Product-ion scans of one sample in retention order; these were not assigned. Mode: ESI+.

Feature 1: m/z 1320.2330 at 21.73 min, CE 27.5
MZ: 91.952,95.086,149.133,161.133,303.230,369.352,370.356,371.365,397.384,671.576
Height: 71,42,43,46,452,98,86,66,54,1000

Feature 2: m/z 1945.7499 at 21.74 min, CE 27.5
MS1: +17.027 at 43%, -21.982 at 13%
MZ: 160.925,303.229,326.793,470.332,472.424,480.509,507.101,630.532,659.579,671.580,672.581,673.593,685.596,686.594,699.608,787.510,1270.154,1841.248
Height: 99,679,136,143,151,155,133,173,254,1000,762,466,370,175,397,175,201,192

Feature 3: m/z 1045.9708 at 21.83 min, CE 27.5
MZ: 81.070,91.953,95.086,135.117,149.134,297.328,321.396,369.354,397.382
Height: 393,1000,373,660,324,316,348,466,403

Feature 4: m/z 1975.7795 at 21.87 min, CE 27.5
MZ: 147.117,161.133,305.246,369.353,370.356,371.359,673.592,674.595
Height: 61,62,403,515,140,58,1000,254

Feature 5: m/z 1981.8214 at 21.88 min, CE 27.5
MZ: 147.117,149.133,161.133,162.137,175.149,215.180,233.227,243.211,244.215,259.242,305.246,312.289,369.353,370.356,371.360,673.592,679.631,680.635
Height: 174,61,176,69,85,53,61,80,60,52,276,137,1000,919,383,783,54,336

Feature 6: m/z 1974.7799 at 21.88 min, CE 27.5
MZ: 147.117,148.120,149.133,161.133,162.136,175.149,189.165,215.180,233.226,243.211,244.214,259.242,305.246,369.353,370.356,371.359,372.364,673.592
Height: 182,56,52,133,66,90,61,59,61,85,47,49,328,894,812,271,54,1000

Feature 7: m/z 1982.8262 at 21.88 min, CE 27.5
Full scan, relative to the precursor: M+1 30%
MZ: 147.117,161.133,305.246,312.290,369.353,370.356,371.360,673.592,674.595,680.636,681.639
Height: 64,82,389,194,517,206,81,1000,287,504,128

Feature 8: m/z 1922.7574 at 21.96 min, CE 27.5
MZ: 161.133,279.230,305.246,369.353,370.356,371.359,647.576,648.581,673.592,674.594
Height: 41,125,379,183,99,52,252,64,1000,256

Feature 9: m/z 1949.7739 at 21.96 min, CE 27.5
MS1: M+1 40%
MZ: 305.246,369.352,370.355,673.592,674.595
Height: 380,201,69,1000,272

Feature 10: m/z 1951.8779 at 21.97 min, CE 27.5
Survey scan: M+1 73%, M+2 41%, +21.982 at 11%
MZ: 135.117,147.117,149.133,161.133,175.149,233.227,243.211,259.243,305.246,369.353,370.356,673.592,674.595,675.598
Height: 70,114,53,109,55,44,68,46,92,1000,163,144,186,81

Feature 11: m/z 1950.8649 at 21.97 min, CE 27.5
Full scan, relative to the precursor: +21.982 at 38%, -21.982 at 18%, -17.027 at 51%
MZ: 135.117,147.117,161.133,175.149,233.227,243.212,257.227,259.243,287.273,305.246,306.249,369.353,370.356,673.591,674.595,675.600
Height: 68,101,94,60,45,65,42,41,46,359,66,1000,59,753,522,103

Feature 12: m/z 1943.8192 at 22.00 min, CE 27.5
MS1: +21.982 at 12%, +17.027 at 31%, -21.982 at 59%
MZ: 135.117,147.117,149.133,161.133,175.149,243.212,259.243,369.353,370.356
Height: 72,105,47,118,53,60,44,1000,147

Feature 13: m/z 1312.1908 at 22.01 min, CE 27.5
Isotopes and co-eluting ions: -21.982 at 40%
MZ: 91.952,121.903,161.133,270.080,279.232,305.246,306.249,319.263,339.249,369.352,383.369,395.286,673.594,674.593,687.606,688.608,968.172
Height: 688,64,90,66,89,1000,182,74,68,298,104,70,420,431,858,958,77

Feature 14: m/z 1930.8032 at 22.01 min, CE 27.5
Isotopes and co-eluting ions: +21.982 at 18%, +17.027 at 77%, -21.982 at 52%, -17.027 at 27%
MZ: 147.117,161.132,279.230,312.289,369.353,370.356,647.577,648.580,679.629,680.635,681.639
Height: 44,46,125,291,250,77,275,51,47,1000,226

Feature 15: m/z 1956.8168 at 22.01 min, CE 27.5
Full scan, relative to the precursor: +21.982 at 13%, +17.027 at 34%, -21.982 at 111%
MZ: 135.117,147.117,161.133,305.245,306.250,312.290,369.353,370.359,383.373,647.577,673.591,674.598,680.634,680.744,681.638,1014.475,1351.302,1492.991
Height: 72,93,80,381,69,440,661,110,71,77,950,239,1000,80,269,62,77,80

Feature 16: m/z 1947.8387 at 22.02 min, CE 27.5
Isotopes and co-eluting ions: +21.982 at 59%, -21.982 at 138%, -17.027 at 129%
MZ: 135.117,147.117,149.133,161.133,175.148,189.164,203.180,215.180,229.196,243.211,257.228,369.353,370.356,371.363,383.368,384.372,397.383,671.573
Height: 135,186,112,186,96,68,67,71,64,90,65,1000,548,129,404,125,116,121

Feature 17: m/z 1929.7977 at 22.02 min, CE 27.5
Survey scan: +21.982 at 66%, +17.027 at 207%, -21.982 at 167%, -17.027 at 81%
MZ: 139.965,147.117,161.133,184.153,192.125,279.232,288.572,312.290,369.353,370.357,371.359,442.605,484.520,616.607,647.577,679.633,680.636,689.870
Height: 48,71,94,63,62,103,65,308,521,308,101,81,86,86,214,101,1000,90

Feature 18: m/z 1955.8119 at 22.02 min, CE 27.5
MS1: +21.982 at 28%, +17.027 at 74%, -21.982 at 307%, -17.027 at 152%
MZ: 147.117,161.133,165.421,203.181,229.193,305.248,312.291,322.659,369.353,370.358,371.361,381.959,536.509,617.841,673.592,676.607,680.634,688.614
Height: 122,146,85,130,122,298,197,112,1000,426,142,117,134,150,957,158,633,183

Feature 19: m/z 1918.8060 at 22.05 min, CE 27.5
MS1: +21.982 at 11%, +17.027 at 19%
MZ: 135.117,147.117,149.133,161.133,175.149,203.180,243.211,257.228,259.243,369.352,370.356
Height: 66,93,47,112,49,45,66,46,43,1000,170

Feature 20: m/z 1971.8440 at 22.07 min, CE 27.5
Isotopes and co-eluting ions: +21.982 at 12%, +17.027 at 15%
MZ: 136.887,147.117,161.132,189.164,203.179,203.584,305.246,312.291,369.353,370.354,383.366,397.385,512.546,591.985,674.596,680.641,681.645,1615.985
Height: 88,106,103,79,83,77,133,120,1000,146,214,207,116,105,144,284,172,128

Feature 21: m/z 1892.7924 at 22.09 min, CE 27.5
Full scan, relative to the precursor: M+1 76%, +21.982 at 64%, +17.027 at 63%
MZ: 232.668,243.210,369.353,370.358,576.237,772.996,829.665,833.318
Height: 90,106,1000,259,136,118,133,121

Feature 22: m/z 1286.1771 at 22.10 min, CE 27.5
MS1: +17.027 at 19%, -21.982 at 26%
MZ: 91.948,91.954,193.033,279.231,293.246,301.827,369.352,573.081,619.563,647.578,661.592,990.115,1089.496
Height: 287,820,147,808,523,157,321,192,176,733,1000,183,180

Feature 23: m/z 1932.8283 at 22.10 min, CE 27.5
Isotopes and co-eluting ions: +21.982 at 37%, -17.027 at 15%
MZ: 135.117,147.117,149.133,161.132,175.148,189.163,215.180,233.226,243.212,259.244,273.259,287.276,369.353,370.357,383.368,397.388
Height: 93,101,52,107,64,49,51,56,64,57,41,50,1000,294,115,44

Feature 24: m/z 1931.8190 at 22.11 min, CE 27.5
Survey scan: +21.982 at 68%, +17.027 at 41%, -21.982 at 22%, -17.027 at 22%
MZ: 135.117,137.030,147.117,155.459,161.133,175.149,214.321,231.554,273.261,369.353,383.367,386.484,501.101,577.379
Height: 73,72,144,82,73,87,76,86,86,1000,112,100,110,99

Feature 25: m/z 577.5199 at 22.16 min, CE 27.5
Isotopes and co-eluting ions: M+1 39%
MZ: 57.070,67.055,69.070,71.086,81.070,83.086,85.101,91.953,93.037,95.086,97.101,109.102,111.117,123.118,135.118,239.237,265.255,577.512
Height: 836,365,683,731,918,694,563,333,313,1000,558,627,286,301,278,193,239,950

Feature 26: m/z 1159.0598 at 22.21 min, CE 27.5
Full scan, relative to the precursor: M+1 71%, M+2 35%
MZ: 81.070,83.086,91.953,95.086,109.101,123.117,209.895,341.351,347.197,349.822,573.309,577.519,605.553,673.447,738.670,779.717,885.796,1023.850
Height: 661,530,740,813,504,361,301,334,387,303,365,1000,479,361,302,353,534,351

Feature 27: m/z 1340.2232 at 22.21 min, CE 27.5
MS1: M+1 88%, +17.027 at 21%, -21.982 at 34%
MZ: 115.910,165.877,239.125,286.819,596.730,701.619,1001.802
Height: 419,423,417,446,498,1000,479

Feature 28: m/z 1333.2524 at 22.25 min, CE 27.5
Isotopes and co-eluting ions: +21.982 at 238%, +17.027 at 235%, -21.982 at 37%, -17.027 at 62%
MZ: 97.056,102.052,108.110,369.355,680.634
Height: 396,367,461,937,1000

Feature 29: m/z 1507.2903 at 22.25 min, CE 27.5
MZ: 121.102,220.686,575.503,579.532,598.971,603.538
Height: 503,408,1000,475,486,620

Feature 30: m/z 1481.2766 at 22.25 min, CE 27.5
MZ: 243.309,342.220,346.214,551.502,553.830,575.501,578.527,1212.761
Height: 831,818,862,995,998,893,924,1000

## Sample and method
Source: Mus musculus
MS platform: Thermo Q Exactive Orbitrap
Run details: material: blood plasma; treatment: vehicle; medium: control diet; diet: ctrl; chromatography: Reversed phase; Thermo Acclaim C30 (150 x 2.1mm,3um); sample source: Plasma
Dataset: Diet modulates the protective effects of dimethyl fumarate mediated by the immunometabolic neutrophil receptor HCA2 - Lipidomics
